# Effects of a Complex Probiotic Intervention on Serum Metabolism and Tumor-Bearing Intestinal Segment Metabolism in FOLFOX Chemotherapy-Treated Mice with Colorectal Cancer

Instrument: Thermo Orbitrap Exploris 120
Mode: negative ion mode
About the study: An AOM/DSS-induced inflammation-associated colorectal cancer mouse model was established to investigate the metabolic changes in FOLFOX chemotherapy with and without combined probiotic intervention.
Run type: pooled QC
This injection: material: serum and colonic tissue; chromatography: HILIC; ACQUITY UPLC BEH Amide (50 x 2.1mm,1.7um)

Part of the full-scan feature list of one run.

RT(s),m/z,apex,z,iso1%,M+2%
222,171.006,1.4e6,-,-,-
222,595.199,9.9e5,1,26,-
222,657.198,9.5e5,1,35,-
222,912.322,6.9e5,1,37,-
222,914.299,6.7e5,1,47,-
222,318.095,6.5e5,-,-,-
222,575.196,5.9e5,-,-,-
222,513.196,5.6e5,-,-,-
222,576.192,5.0e5,-,-,-
222,852.301,4.1e5,-,-,-
222,256.095,4.0e5,-,-,-
222,197.021,3.9e5,-,-,-
222,388.147,3.5e5,-,-,-
222,361.136,3.4e5,-,-,-
222,257.042,3.0e5,-,-,-
222,155.020,2.7e5,-,-,-
222,659.264,2.6e5,-,-,-
222,671.194,2.1e5,-,-,-
222,996.303,1.6e5,-,-,-
222,211.996,1.7e6,-,-,-
222,559.201,5.2e5,-,-,-
222,597.178,4.7e5,-,-,-
222,187.108,4.4e5,-,-,-
222,400.097,3.8e5,-,-,-
222,253.049,2.8e5,-,-,-
222,354.071,1.9e5,-,-,-
222,458.125,1.7e5,-,-,-
222,192.987,1.6e5,-,-,-
223,302.100,1.6e6,1,9,-
223,210.053,6.3e5,-,-,-
223,228.063,5.3e5,-,-,-
223,130.050,3.8e5,-,-,-
223,114.019,3.6e5,-,-,-
223,180.054,3.5e5,-,-,-
223,131.082,3.3e5,-,-,-
223,345.094,1.8e5,-,-,-
223,284.089,1.7e5,-,-,-
223,541.191,1.5e5,-,-,-
223,396.081,1.4e5,-,-,-
224,425.129,1.2e6,-,-,-
224,324.092,5.6e5,-,-,-
224,431.142,5.0e5,-,-,-
224,123.902,4.4e5,-,-,-
224,507.132,4.0e5,-,-,-
224,275.087,2.7e5,-,-,-
224,85.029,2.6e5,-,-,-
224,156.030,1.7e5,-,-,-
224,328.235,1.4e5,-,-,-
224,296.050,1.2e6,-,-,-
224,217.046,1.2e6,-,-,-
224,409.161,1.0e6,-,-,-
224,708.186,7.0e5,-,-,-
224,231.061,5.3e5,-,-,-
224,457.134,3.6e5,-,-,-
224,78.959,3.3e5,-,-,-
224,227.043,3.1e5,-,-,-
224,578.195,3.0e5,-,-,-
224,809.218,2.5e5,-,-,-
224,166.014,2.4e5,-,-,-
224,336.049,2.2e5,-,-,-
224,239.034,1.5e5,-,-,-
224,815.232,1.5e5,-,-,-
225,666.140,1.9e6,-,-,-
225,620.119,1.7e6,1,21,-
225,191.019,1.5e6,1,6,-
225,688.121,1.4e6,-,-,-
225,151.056,1.3e6,-,-,-
225,134.049,1.2e6,-,-,-
225,361.100,1.2e6,-,-,-
225,399.056,9.5e5,1,15,-
225,467.058,9.3e5,1,36,-
225,552.117,9.2e5,1,20,-
225,562.090,9.1e5,-,-,-
225,135.980,7.6e5,-,-,-
225,107.066,7.5e5,-,-,-
225,558.131,7.4e5,-,-,-
225,331.054,6.1e5,-,-,-
225,644.158,6.0e5,-,-,-
225,626.133,5.9e5,-,-,-
225,556.162,5.2e5,-,-,-
225,857.156,5.1e5,-,-,-
225,305.044,5.0e5,-,-,-
225,230.066,4.9e5,-,-,-
225,367.114,4.7e5,-,-,-
225,642.103,4.7e5,-,-,-
225,636.093,4.4e5,-,-,-
225,147.042,4.0e5,-,-,-
225,293.098,3.9e5,-,-,-
225,245.970,3.6e5,-,-,-
225,152.995,3.6e5,-,-,-
225,536.062,3.2e5,-,-,-
225,299.112,3.1e5,-,-,-
225,811.136,2.7e5,-,-,-
225,181.985,2.7e5,-,-,-
225,151.062,2.4e5,-,-,-
225,215.045,2.4e5,-,-,-
225,327.059,2.2e5,-,-,-
225,404.088,2.0e5,-,-,-
225,183.970,1.8e5,-,-,-
225,130.998,1.8e5,-,-,-
225,273.071,1.8e5,-,-,-
225,320.054,1.7e5,-,-,-
225,226.995,1.7e5,-,-,-
225,319.042,1.6e5,-,-,-
225,490.128,1.5e5,-,-,-
225,312.024,1.4e5,-,-,-
225,648.115,1.4e5,-,-,-
226,337.061,1.6e6,1,10,-
226,405.064,1.6e6,1,12,-
226,343.075,1.5e6,-,-,-
226,136.964,1.0e6,-,-,-
226,299.025,1.0e6,1,7,-
226,304.060,1.0e6,1,11,-
226,327.107,9.4e5,-,-,-
226,574.100,9.4e5,-,-,-
226,580.113,5.9e5,-,-,-
226,243.061,5.8e5,-,-,-
226,411.078,5.7e5,-,-,-
226,285.012,5.5e5,-,-,-
226,288.119,3.9e5,-,-,-
226,568.090,3.9e5,-,-,-
226,488.160,3.8e5,-,-,-
226,596.085,3.3e5,-,-,-
226,421.038,3.3e5,1,41,-
226,506.097,3.2e5,-,-,-
226,512.111,3.1e5,-,-,-
226,590.073,3.1e5,-,-,-
226,349.089,3.0e5,-,-,-
226,125.900,2.1e5,-,-,-
226,320.091,2.0e5,-,-,-
226,305.134,1.8e5,-,-,-
226,743.134,1.8e5,-,-,-
226,494.174,1.6e5,-,-,-
226,749.147,1.6e5,-,-,-
226,765.118,1.6e5,-,-,-
226,334.006,1.5e5,-,-,-
226,602.095,1.4e5,-,-,-
226,168.027,1.9e6,1,6,-
226,231.022,1.8e6,1,6,-
226,160.024,8.2e5,-,-,-
226,237.036,8.0e5,-,-,-
226,228.048,6.3e5,-,-,-
226,359.043,6.1e5,-,-,-
226,353.036,4.9e5,-,-,-
226,365.057,4.7e5,-,-,-
226,404.103,3.1e5,-,-,-
226,528.081,3.0e5,-,-,-
226,375.017,3.0e5,-,-,-
226,534.093,2.8e5,-,-,-
226,234.062,2.6e5,-,-,-
226,253.004,2.6e5,-,-,-
226,381.031,2.1e5,-,-,-
226,184.001,1.4e5,-,-,-
226,316.042,1.4e5,-,-,-
227,250.030,1.1e6,1,8,-
227,241.011,9.5e5,-,-,-
227,266.004,4.5e5,-,-,-
227,256.044,4.3e5,-,-,-
227,332.033,3.3e5,-,-,-
227,378.053,3.0e5,-,-,-
227,272.017,1.9e5,-,-,-
227,259.056,1.7e5,-,-,-
227,259.018,1.4e5,-,-,-
228,247.093,8.4e5,-,-,-
228,307.078,8.3e5,-,-,-
228,369.066,7.9e5,-,-,-
228,323.045,7.3e5,-,-,-
228,380.059,4.4e5,-,-,-
228,217.082,3.5e5,-,-,-
228,317.038,2.6e5,-,-,-
228,339.020,2.3e5,-,-,-
228,361.002,2.3e5,-,-,-
228,391.048,2.1e5,-,-,-
228,351.042,1.5e5,-,-,-
228,88.040,1.8e6,1,4,-
228,270.001,4.2e5,-,-,-
228,345.028,3.5e5,-,-,-
228,388.108,3.5e5,-,-,-
228,329.060,2.7e5,-,-,-
228,325.113,2.1e5,-,-,-
228,321.062,2.0e5,-,-,-
228,456.083,1.9e5,-,-,-
228,478.067,1.6e5,-,-,-
229,354.992,1.6e6,-,-,-
229,356.991,9.2e5,-,-,-
229,309.030,7.2e5,1,10,-
229,203.030,5.9e5,-,-,-
229,235.991,5.8e5,-,-,-
229,314.964,4.9e5,-,-,-
229,71.013,4.1e5,-,-,-
229,508.014,3.9e5,-,-,-
229,303.022,3.7e5,-,-,-
229,376.974,3.7e5,-,-,-
229,275.020,3.5e5,-,-,-
229,327.000,3.4e5,-,-,-
229,442.068,2.5e5,-,-,-
229,279.034,2.2e5,-,-,-
229,317.027,1.8e5,-,-,-
229,403.193,1.5e5,-,-,-
229,522.031,1.4e5,-,-,-
230,273.037,1.9e6,-,-,-
230,214.995,1.1e6,-,-,-
230,300.048,5.7e5,1,15,25
230,214.033,5.4e5,-,-,-
230,288.032,4.6e5,-,-,-
230,331.012,4.4e5,-,-,-
230,300.011,3.6e5,-,-,-
230,346.986,2.5e5,-,-,-
230,325.005,2.4e5,-,-,-
230,267.985,2.0e5,-,-,-
230,372.025,1.8e5,-,-,-
230,217.007,1.8e6,1,4,-
230,236.014,1.6e6,1,7,-
230,251.988,6.9e5,1,6,5
230,154.012,5.5e5,-,-,-
230,217.991,5.3e5,-,-,-
230,318.017,4.8e5,1,8,-
230,349.053,3.9e5,-,-,-
230,238.989,2.6e5,-,-,-
230,333.991,2.4e5,-,-,-
230,214.020,1.9e5,-,-,-
230,347.999,1.9e5,-,-,-
230,400.020,1.5e5,-,-,-
230,428.990,1.5e5,-,-,-
230,415.993,1.4e5,-,-,-
231,318.058,6.2e5,1,10,-
231,160.061,2.4e5,-,-,-
231,317.074,1.5e5,-,-,-
231,241.022,1.4e5,-,-,-
232,226.048,9.9e5,-,-,-
232,300.084,9.7e5,-,-,-
232,373.100,2.7e5,-,-,-
232,322.066,2.5e5,-,-,-
232,301.032,2.5e5,-,-,-
232,303.059,1.8e5,-,-,-
232,305.022,1.8e5,-,-,-
232,417.064,1.6e5,-,-,-
232,217.082,1.6e6,-,-,-
232,143.991,2.7e5,-,-,-
232,347.002,2.7e5,-,-,-
232,264.108,2.4e5,-,-,-
232,359.167,1.4e5,-,-,-
233,328.057,2.7e5,-,-,-
233,428.057,2.6e5,-,-,-
233,223.019,2.6e5,-,-,-
233,386.032,2.4e5,-,-,-
233,283.028,1.8e5,-,-,-
233,244.007,1.5e5,-,-,-
233,166.983,1.4e5,-,-,-
234,198.017,1.9e6,1,5,-
234,146.965,1.8e6,-,-,-
234,346.055,1.6e6,1,11,-
234,240.870,7.6e5,-,-,-
234,238.869,5.5e5,-,-,-
234,219.999,5.2e5,-,-,-
234,237.870,4.9e5,-,-,-
234,234.871,4.2e5,-,-,-
234,211.012,3.5e5,-,-,-
234,236.870,2.8e5,-,-,-
234,242.872,2.7e5,-,-,-
234,239.870,2.5e5,-,-,-
234,353.035,2.1e5,-,-,-
234,282.994,1.7e5,-,-,-
234,262.954,1.6e5,-,-,-
234,299.005,1.4e5,-,-,-
234,254.014,1.4e6,1,7,-
234,201.025,8.6e5,-,-,-
234,308.055,7.4e5,-,-,-
234,534.095,5.0e5,-,-,-
234,236.004,3.1e5,-,-,-
234,317.975,1.8e5,-,-,-
234,158.009,1.4e5,-,-,-
235,274.103,1.2e6,-,-,-
235,203.067,1.1e6,1,9,-
235,362.022,4.5e5,-,-,-
235,302.001,4.4e5,-,-,-
235,343.015,4.0e5,-,-,-
235,413.057,3.5e5,-,-,-
235,243.098,3.1e5,-,-,-
235,272.088,2.8e5,-,-,-
235,283.104,2.6e5,-,-,-
235,444.024,2.3e5,-,-,-
235,364.997,2.1e5,-,-,-
235,435.039,2.0e5,-,-,-
235,380.971,1.5e5,-,-,-
235,255.059,1.5e5,-,-,-
235,577.020,1.5e5,-,-,-
235,399.979,1.5e5,-,-,-
236,171.006,1.1e6,-,-,-
236,226.995,8.7e5,-,-,-
236,202.035,8.0e5,-,-,-
236,295.993,5.9e5,-,-,-
236,539.065,5.3e5,-,-,-
236,517.082,5.2e5,-,-,-
236,377.997,3.3e5,-,-,-
236,561.047,3.2e5,-,-,-
236,296.037,2.0e5,-,-,-
236,135.970,1.8e5,-,-,-
236,370.014,1.6e5,-,-,-
236,158.045,1.5e5,-,-,-
236,582.073,1.4e5,-,-,-
236,421.027,1.8e6,1,13,-
236,191.019,1.6e6,1,8,-
236,306.075,1.4e6,-,-,-
236,353.076,1.4e6,-,-,-
236,219.061,1.3e6,1,8,-
236,323.027,1.2e6,1,9,-
236,260.088,8.6e5,1,9,-
236,307.114,6.5e5,1,15,-
236,226.011,4.4e5,-,-,-
236,320.055,3.4e5,-,-,-
236,244.022,3.3e5,-,-,-
236,375.058,2.2e5,-,-,-
236,405.030,1.7e5,-,-,-
236,239.114,1.5e5,-,-,-
236,580.131,1.4e5,-,-,-
237,343.068,4.5e5,-,-,-
237,96.969,3.7e5,-,-,-
237,560.139,1.9e5,-,-,-
237,172.957,1.7e5,-,-,-
238,257.006,1.3e6,-,-,-
238,194.905,7.5e5,-,-,-
238,331.042,4.1e5,-,-,-
238,244.141,4.0e5,-,-,-
238,132.995,1.7e5,-,-,-
238,82.954,1.4e5,-,-,-
238,354.973,1.3e6,-,-,-
238,270.938,1.1e6,-,-,-
238,367.019,1.0e6,-,-,-
238,419.053,8.0e5,-,-,-
238,420.994,6.4e5,-,-,-
238,356.004,5.6e5,-,-,-
238,385.029,4.1e5,-,-,-
238,269.942,2.7e5,-,-,-
238,154.974,2.7e5,-,-,-
238,451.043,1.7e5,-,-,-
239,130.014,1.7e5,-,-,-
240,236.883,1.2e6,-,-,-
240,254.893,8.8e5,-,-,-
240,198.918,4.8e5,-,-,-
240,505.854,3.2e5,-,-,-
240,175.936,2.9e5,-,-,-
240,276.875,2.7e5,-,-,-
240,635.062,2.0e5,-,-,-
240,1116.221,1.9e5,-,-,-
241,97.959,1.5e6,-,-,-
241,661.088,9.4e5,-,-,-
241,563.121,6.7e5,-,-,-
241,156.926,5.7e5,-,-,-
241,79.957,5.3e5,-,-,-
241,179.882,4.1e5,-,-,-
241,176.933,3.8e5,-,-,-
241,198.927,3.2e5,-,-,-
241,294.889,2.8e5,-,-,-
241,138.970,2.6e5,-,-,-
241,275.020,2.3e5,-,-,-
241,178.912,2.2e5,-,-,-
241,197.921,1.6e5,-,-,-
241,870.339,1.5e5,-,-,-
241,232.882,1.8e6,-,-,-
241,259.838,1.1e6,-,-,-
241,218.904,8.0e5,-,-,-
241,330.840,5.8e5,-,-,-
241,330.850,5.3e5,-,-,-
241,220.938,2.4e5,-,-,-
241,428.817,2.3e5,-,-,-
241,234.879,2.1e5,-,-,-
241,260.838,1.7e5,-,-,-
241,276.841,1.5e5,-,-,-
241,217.908,1.4e5,-,-,-
242,352.831,1.6e6,-,-,-
242,456.806,1.1e6,-,-,-
242,472.780,9.9e5,-,-,-
242,434.826,7.8e5,-,-,-
242,450.800,7.2e5,-,-,-
242,606.072,6.7e5,-,-,-
242,196.885,5.6e5,-,-,-
242,338.852,4.3e5,-,-,-
242,592.729,3.4e5,-,-,-
242,570.747,3.2e5,-,-,-
242,488.754,3.0e5,-,-,-
242,354.827,2.9e5,-,-,-
242,576.755,2.7e5,-,-,-
242,434.811,1.8e5,-,-,-
242,218.913,1.8e5,-,-,-
242,171.910,1.5e5,-,-,-
242,586.719,1.4e5,-,-,-
242,368.805,1.4e5,-,-,-
243,224.980,7.1e5,-,-,-
243,288.986,4.6e5,-,-,-
243,238.890,4.4e5,-,-,-
243,178.962,3.2e5,-,-,-
243,118.941,2.8e5,-,-,-
243,218.943,2.5e5,-,-,-
243,274.103,1.4e5,-,-,-
243,251.957,1.1e6,-,-,-
243,444.021,6.3e5,-,-,-
243,226.995,5.3e5,-,-,-
243,337.033,4.6e5,-,-,-
243,200.944,4.5e5,-,-,-
